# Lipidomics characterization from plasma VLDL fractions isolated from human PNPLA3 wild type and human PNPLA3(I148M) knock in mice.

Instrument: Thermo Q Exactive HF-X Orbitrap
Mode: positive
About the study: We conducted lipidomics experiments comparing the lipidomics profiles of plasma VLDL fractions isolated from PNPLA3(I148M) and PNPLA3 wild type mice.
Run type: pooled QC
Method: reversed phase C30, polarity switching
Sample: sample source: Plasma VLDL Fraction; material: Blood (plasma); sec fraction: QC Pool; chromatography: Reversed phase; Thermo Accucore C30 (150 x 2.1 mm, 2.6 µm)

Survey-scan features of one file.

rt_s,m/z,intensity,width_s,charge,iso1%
1457,452.3576,1.9e5,12,-,-
1457,266.1963,2.2e5,12,-,-
1457,246.1200,2.0e5,7,-,-
1457,755.6767,1.8e5,6,-,-
1458,1040.0457,3.7e5,208,-,-
1458,1035.0766,2.0e5,13,-,-
1458,661.6616,2.0e5,4,-,-
1458,494.4762,2.0e5,5,-,-
1458,309.1301,1.8e5,10,-,-
1459,248.1865,2.5e5,50,-,-
1459,295.2489,2.1e5,14,-,-
1459,1124.1391,2.0e5,26,-,-
1459,210.1599,2.4e5,53,-,-
1459,365.1918,2.0e5,24,-,-
1459,857.8787,1.9e5,12,-,-
1459,829.8481,1.9e5,19,-,-
1459,222.1346,1.8e5,7,-,-
1459,279.1434,1.8e5,13,-,-
1459,313.1615,1.8e5,14,-,-
1459,939.0117,2.3e5,10,-,-
1459,415.3027,2.3e5,10,-,-
1459,204.1592,1.9e5,14,-,-
1460,421.3515,2.0e5,9,-,-
1460,778.7830,2.6e5,61,-,-
1460,869.9149,2.3e5,8,-,-
1460,232.1542,2.1e5,10,-,-
1460,378.3575,2.0e5,28,-,-
1461,254.0938,5.6e5,197,-,-
1461,1072.0608,3.2e5,80,-,-
1461,1128.1228,2.4e5,14,-,-
1461,291.2535,2.1e5,43,-,-
1461,443.3337,2.0e5,33,-,-
1461,705.5902,1.9e5,7,-,-
1461,910.9803,1.9e5,9,-,-
1461,1112.1047,2.6e5,5,-,-
1461,430.3636,2.1e5,28,-,-
1461,522.5079,2.0e5,8,-,-
1461,235.1299,2.0e5,23,-,-
1461,420.3314,2.0e5,5,-,-
1461,246.1199,1.9e5,4,-,-
1461,1063.1080,1.9e5,8,-,-
1461,217.1195,1.8e5,3,-,-
1462,967.0421,2.4e5,41,-,-
1463,994.0736,4.9e5,149,-,-
1463,339.1771,1.8e5,9,-,-
1463,388.2537,2.2e5,35,-,-
1463,1097.1111,2.0e5,27,-,-
1463,297.1666,1.9e5,6,-,-
1463,757.6922,1.9e5,7,-,-
1463,202.1434,1.9e5,17,-,-
1464,770.6905,3.4e5,136,-,-
1464,1100.0919,2.5e5,63,-,-
1464,266.1472,2.1e5,20,-,-
1464,979.0141,2.1e5,15,-,-
1464,295.2488,2.0e5,7,-,-
1464,540.4471,1.9e5,17,-,-
1464,209.1647,1.8e5,4,-,-
1464,313.9959,2.0e5,4,-,-
1464,984.9879,2.0e5,10,-,-
1464,925.9743,1.9e5,13,-,-
1464,1125.1433,1.9e5,15,-,-
1466,1050.1339,3.6e5,146,-,-
1466,1044.0296,2.7e5,48,-,-
1466,390.2974,2.3e5,112,-,-
1466,1052.0771,1.8e5,3,-,-
1466,1057.0442,1.9e5,5,-,-
1466,261.2420,1.8e5,11,-,-
1467,1182.1837,2.4e5,58,-,-
1467,659.6022,1.8e5,6,-,-
1467,771.6712,2.4e5,12,-,-
1467,254.1608,2.1e5,11,-,-
1467,1008.0486,1.9e5,11,-,-
1468,675.6578,2.2e5,7,-,-
1468,743.6768,2.1e5,8,-,-
1468,942.9721,2.1e5,13,-,-
1468,419.3144,2.0e5,5,-,-
1468,841.8838,1.9e5,4,-,-
1468,252.9089,1.8e5,8,-,-
1468,320.2555,1.9e5,10,-,-
1469,766.7178,3.1e5,134,-,-
1469,323.1820,2.1e5,25,-,-
1469,364.3050,1.9e5,3,-,-
1469,1021.1020,5.4e5,149,-,-
1469,1183.1856,2.5e5,44,-,-
1469,369.3493,1.8e5,5,-,-
1470,1113.1064,1.9e5,4,-,-
1470,421.3511,1.9e5,10,-,-
1470,1154.1517,3.4e5,99,-,-
1470,294.2273,2.2e5,49,-,-
1470,723.7221,1.9e5,8,-,-
1471,1126.1193,4.4e5,175,-,-
1471,517.2559,4.3e5,137,-,-
1471,589.6027,2.7e5,39,-,-
1471,244.1401,2.3e5,103,-,-
1471,293.2694,2.1e5,30,-,-
1471,719.6492,1.9e5,14,-,-
1471,758.2215,1.9e5,4,-,-
1471,939.0104,1.9e5,5,-,-
1471,267.1562,1.8e5,7,-,-
1471,522.5077,1.8e5,2,-,-
